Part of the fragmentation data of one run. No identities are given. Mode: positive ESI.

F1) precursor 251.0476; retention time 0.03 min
81.086 ... 13
117.038 ... 13
129.155 ... 11
145.092 ... 8
169.179 ... 6
177.092 ... 7
179.042 ... 5
187.043 ... 16
191.847 ... 5
193.019 ... 9
205.187 ... 13
209.008 ... 9
215.204 ... 49
223.205 ... 25
233.214 ... 100

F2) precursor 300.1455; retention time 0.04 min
80.955 ... 9
85.004 ... 8
124.166 ... 6
127.989 ... 7
162.975 ... 5
185.922 ... 5
187.191 ... 22
217.183 ... 5
225.259 ... 3
234.251 ... 13
240.046 ... 5
241.005 ... 9
254.268 ... 8
256.242 ... 5
258.023 ... 18
258.835 ... 5
265.218 ... 4
271.139 ... 11
282.231 ... 43
283.184 ... 100
284.018 ... 7
285.069 ... 8

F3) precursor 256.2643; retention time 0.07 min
66.980 ... 9
102.098 ... 37
127.941 ... 14
139.008 ... 13
142.011 ... 18
162.007 ... 5
166.102 ... 12
170.038 ... 29
184.052 ... 8
186.192 ... 6
194.013 ... 23
196.086 ... 36
197.174 ... 71
203.161 ... 7
211.101 ... 13
220.108 ... 9
238.177 ... 100
239.302 ... 69

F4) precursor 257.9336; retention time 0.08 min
107.002 ... 22
120.017 ... 21
167.017 ... 22
178.812 ... 26
214.140 ... 20
216.912 ... 26
234.812 ... 24
257.935 ... 100

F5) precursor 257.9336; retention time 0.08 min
86.045 ... 5
102.130 ... 25
131.066 ... 11
147.189 ... 8
158.172 ... 5
171.163 ... 9
190.170 ... 18
195.126 ... 33
197.943 ... 7
200.089 ... 4
202.172 ... 11
230.154 ... 24
239.291 ... 6
240.207 ... 100
241.077 ... 55

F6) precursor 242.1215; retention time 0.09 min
95.120 ... 1
242.121 ... 100

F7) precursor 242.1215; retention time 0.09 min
90.104 ... 5
154.081 ... 27
163.938 ... 9
168.192 ... 8
170.174 ... 4
182.973 ... 11
198.122 ... 14
200.978 ... 48
207.246 ... 28
208.203 ... 6
224.242 ... 59
225.219 ... 100

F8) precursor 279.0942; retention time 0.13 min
90.110 ... 4
92.028 ... 3
113.077 ... 3
155.953 ... 3
164.931 ... 4
196.230 ... 3
279.094 ... 100

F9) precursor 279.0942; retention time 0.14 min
83.001 ... 4
84.044 ... 6
109.133 ... 23
125.157 ... 10
139.135 ... 5
149.139 ... 21
159.180 ... 7
164.928 ... 14
172.190 ... 11
181.019 ... 14
195.202 ... 22
203.016 ... 10
205.051 ... 100
209.214 ... 5
219.018 ... 25
221.214 ... 14
233.281 ... 15
235.145 ... 9
237.103 ... 14
251.134 ... 12
260.716 ... 38

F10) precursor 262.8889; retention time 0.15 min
122.124 ... 6
140.921 ... 8
144.168 ... 6
150.024 ... 7
164.920 ... 7
164.931 ... 10
167.999 ... 6
173.149 ... 7
205.976 ... 6
245.227 ... 8
262.889 ... 100

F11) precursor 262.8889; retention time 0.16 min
132.177 ... 32
164.966 ... 17
175.176 ... 10
176.054 ... 6
181.011 ... 3
201.922 ... 13
203.138 ... 6
204.211 ... 3
217.013 ... 12
235.259 ... 8
245.072 ... 100
246.097 ... 10

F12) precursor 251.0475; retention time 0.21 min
95.112 ... 8
109.029 ... 5
117.093 ... 11
139.132 ... 12
145.087 ... 12
147.109 ... 7
151.117 ... 6
191.106 ... 17
193.163 ... 32
195.162 ... 6
209.091 ... 17
210.096 ... 11
223.281 ... 8
232.022 ... 10
233.168 ... 100
233.929 ... 9

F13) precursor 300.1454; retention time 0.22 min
108.031 ... 6
112.029 ... 6
126.130 ... 8
136.144 ... 7
141.162 ... 4
141.982 ... 4
159.062 ... 15
161.087 ... 12
219.027 ... 8
240.196 ... 13
254.031 ... 8
282.224 ... 28
283.238 ... 100

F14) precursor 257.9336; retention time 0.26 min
99.917 ... 30
123.120 ... 28
134.164 ... 27
142.016 ... 34
170.063 ... 28
202.989 ... 29
216.912 ... 63
248.778 ... 34
257.934 ... 100

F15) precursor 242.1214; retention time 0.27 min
91.089 ... 1
121.930 ... 1
180.044 ... 1
192.045 ... 1
242.121 ... 100

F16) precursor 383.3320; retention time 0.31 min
163.149 ... 3
218.978 ... 3
247.242 ... 9
248.313 ... 3
316.692 ... 4
320.852 ... 3
327.080 ... 13
350.097 ... 3
383.332 ... 100

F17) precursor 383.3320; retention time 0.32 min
119.067 ... 7
129.035 ... 5
131.030 ... 3
135.102 ... 3
151.146 ... 4
159.036 ... 3
163.156 ... 12
175.122 ... 11
185.102 ... 5
191.131 ... 9
203.210 ... 6
220.902 ... 5
245.139 ... 5
247.228 ... 100
255.031 ... 5
257.231 ... 3
271.241 ... 6
291.318 ... 13
299.065 ... 11
301.356 ... 5
309.227 ... 4
322.940 ... 17
325.384 ... 6
327.080 ... 25
327.797 ... 5
340.944 ... 5
347.272 ... 3
365.147 ... 62
366.196 ... 7
367.060 ... 4

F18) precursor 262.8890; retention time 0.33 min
97.980 ... 4
104.993 ... 16
113.046 ... 5
118.109 ... 5
123.878 ... 5
130.135 ... 6
164.921 ... 6
164.932 ... 10
198.183 ... 5
262.889 ... 100

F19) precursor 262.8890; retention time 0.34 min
95.050 ... 9
104.898 ... 18
111.044 ... 5
118.122 ... 8
119.097 ... 31
132.118 ... 89
135.127 ... 17
149.192 ... 16
163.107 ... 12
164.959 ... 12
189.178 ... 16
193.146 ... 8
194.133 ... 8
198.014 ... 19
200.168 ... 12
201.027 ... 8
202.980 ... 20
206.946 ... 16
220.232 ... 9
221.060 ... 29
222.032 ... 25
234.231 ... 27
235.263 ... 28
245.209 ... 100
246.107 ... 12

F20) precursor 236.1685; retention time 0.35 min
104.086 ... 100
119.077 ... 3
159.113 ... 7
171.127 ... 17
194.016 ... 12
194.955 ... 18
208.003 ... 5
218.155 ... 19

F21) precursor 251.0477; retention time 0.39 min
113.117 ... 10
117.078 ... 9
123.166 ... 4
125.087 ... 3
135.122 ... 31
153.188 ... 10
159.163 ... 4
175.166 ... 12
181.097 ... 24
187.162 ... 10
191.147 ... 50
193.033 ... 37
205.245 ... 8
209.083 ... 21
213.189 ... 11
215.170 ... 42
223.199 ... 24
233.138 ... 100
234.192 ... 32

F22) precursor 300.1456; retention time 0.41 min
129.009 ... 4
137.167 ... 10
158.067 ... 6
173.979 ... 7
179.041 ... 3
180.074 ... 7
184.027 ... 10
185.905 ... 3
204.016 ... 9
211.934 ... 6
226.089 ... 9
228.116 ... 15
238.131 ... 13
241.067 ... 30
242.252 ... 13
243.087 ... 9
258.992 ... 12
269.243 ... 17
282.232 ... 76
283.074 ... 100

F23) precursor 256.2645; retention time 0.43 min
100.068 ... 3
101.971 ... 12
158.173 ... 9
160.957 ... 7
162.120 ... 5
171.134 ... 22
186.123 ... 6
194.017 ... 24
195.135 ... 26
196.093 ... 74
203.240 ... 7
212.202 ... 12
214.212 ... 19
215.035 ... 20
215.968 ... 9
220.218 ... 9
221.156 ... 55
221.929 ... 8
238.141 ... 64
239.219 ... 100
239.925 ... 11

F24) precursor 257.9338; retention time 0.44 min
184.830 ... 33
209.053 ... 32
257.934 ... 100

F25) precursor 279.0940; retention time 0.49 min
122.041 ... 3
151.817 ... 3
156.907 ... 3
164.931 ... 5
230.122 ... 3
279.094 ... 100

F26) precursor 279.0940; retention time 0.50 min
95.070 ... 4
97.022 ... 5
119.013 ... 3
139.126 ... 3
145.031 ... 8
149.043 ... 36
151.126 ... 7
153.174 ... 9
155.137 ... 4
164.087 ... 4
164.985 ... 29
167.104 ... 8
173.138 ... 32
179.001 ... 5
193.029 ... 7
205.083 ... 96
207.070 ... 8
218.814 ... 6
221.073 ... 14
233.189 ... 9
235.180 ... 7
243.268 ... 49
261.162 ... 100
262.315 ... 31

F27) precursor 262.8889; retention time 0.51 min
104.993 ... 12
108.125 ... 4
118.902 ... 5
145.109 ... 5
164.921 ... 6
164.932 ... 17
169.836 ... 5
262.889 ... 100

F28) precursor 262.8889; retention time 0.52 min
105.041 ... 3
135.142 ... 6
149.080 ... 12
165.050 ... 61
169.131 ... 4
179.210 ... 13
179.974 ... 10
181.197 ... 11
189.168 ... 34
203.005 ... 29
206.131 ... 25
217.238 ... 13
219.201 ... 23
220.181 ... 8
222.043 ... 31
225.175 ... 25
226.190 ... 7
245.216 ... 100
245.848 ... 8

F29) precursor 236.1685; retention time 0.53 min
104.108 ... 100
119.053 ... 16
141.998 ... 3
159.069 ... 8
171.160 ... 10
193.995 ... 4
194.963 ... 10
206.104 ... 3
208.115 ... 4
218.045 ... 22

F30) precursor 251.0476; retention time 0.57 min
107.133 ... 5
123.086 ... 4
134.903 ... 8
136.830 ... 11
149.142 ... 11
151.077 ... 8
156.848 ... 3
165.087 ... 3
167.213 ... 4
175.135 ... 12
180.936 ... 6
191.131 ... 9
193.028 ... 18
195.166 ... 7
197.104 ... 5
201.115 ... 5
205.014 ... 4
209.906 ... 9
215.229 ... 21
223.051 ... 31
233.180 ... 100

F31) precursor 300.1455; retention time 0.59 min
100.117 ... 9
126.116 ... 6
127.988 ... 9
137.166 ... 4
143.177 ... 4
159.143 ... 7
179.211 ... 9
239.198 ... 4
240.120 ... 12
241.170 ... 7
242.230 ... 7
254.322 ... 11
255.131 ... 5
259.014 ... 4
265.287 ... 32
270.093 ... 7
282.235 ... 54
283.238 ... 100

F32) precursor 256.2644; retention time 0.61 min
109.021 ... 5
142.076 ... 7
143.079 ... 8
147.173 ... 5
162.029 ... 8
165.029 ... 8
166.027 ... 4
193.156 ... 4
193.976 ... 8
196.058 ... 18
197.062 ... 39
199.185 ... 10
202.206 ... 11
211.246 ... 9
212.052 ... 23
214.022 ... 9
215.076 ... 5
218.104 ... 6
220.277 ... 3
238.202 ... 100
239.143 ... 23

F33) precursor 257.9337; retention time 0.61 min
177.801 ... 21
177.960 ... 21
223.884 ... 24
257.934 ... 100

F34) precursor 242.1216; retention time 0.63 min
130.145 ... 1
199.231 ... 1
214.887 ... 1
215.173 ... 1
230.743 ... 1
242.122 ... 100

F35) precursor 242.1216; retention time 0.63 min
81.095 ... 7
153.989 ... 14
182.004 ... 21
200.960 ... 35
208.125 ... 6
224.139 ... 100
225.245 ... 96

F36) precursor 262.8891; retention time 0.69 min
103.029 ... 5
104.993 ... 16
133.094 ... 5
137.869 ... 5
194.192 ... 6
205.975 ... 5
211.811 ... 5
251.134 ... 5
262.889 ... 100

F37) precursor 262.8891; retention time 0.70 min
95.039 ... 6
97.103 ... 10
121.142 ... 5
123.090 ... 23
129.162 ... 5
132.167 ... 58
146.158 ... 4
147.080 ... 6
149.075 ... 18
150.904 ... 4
161.204 ... 5
165.151 ... 33
177.177 ... 8
203.004 ... 6
219.236 ... 5
222.040 ... 3
227.172 ... 15
245.199 ... 100

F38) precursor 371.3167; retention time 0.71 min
111.005 ... 8
129.057 ... 34
146.982 ... 28
158.946 ... 20
235.075 ... 4
241.159 ... 31
259.174 ... 100
265.275 ... 9
276.985 ... 5
309.283 ... 20
312.944 ... 6
315.090 ... 6

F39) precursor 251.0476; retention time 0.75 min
113.063 ... 11
123.020 ... 13
133.123 ... 14
135.142 ... 7
145.193 ... 10
148.013 ... 6
151.044 ... 12
174.975 ... 10
176.906 ... 3
189.162 ... 7
191.187 ... 22
193.008 ... 9
195.221 ... 9
205.156 ... 17
209.147 ... 34
209.885 ... 12
233.098 ... 100
234.104 ... 5

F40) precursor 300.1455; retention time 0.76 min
107.926 ... 5
117.157 ... 4
159.085 ... 14
164.902 ... 7
175.983 ... 6
184.027 ... 4
187.145 ... 8
222.148 ... 8
225.189 ... 9
241.287 ... 4
242.052 ... 5
246.287 ... 12
254.059 ... 16
258.079 ... 7
263.928 ... 9
265.138 ... 11
283.264 ... 100

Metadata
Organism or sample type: Homo sapiens
Acquired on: LTQ Orbitrap Velos
Preparation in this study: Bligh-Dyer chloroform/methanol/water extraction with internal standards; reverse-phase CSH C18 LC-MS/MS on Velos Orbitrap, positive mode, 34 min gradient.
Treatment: mock infection
Strain: HEK293T-ACE2
Material: cells
Title: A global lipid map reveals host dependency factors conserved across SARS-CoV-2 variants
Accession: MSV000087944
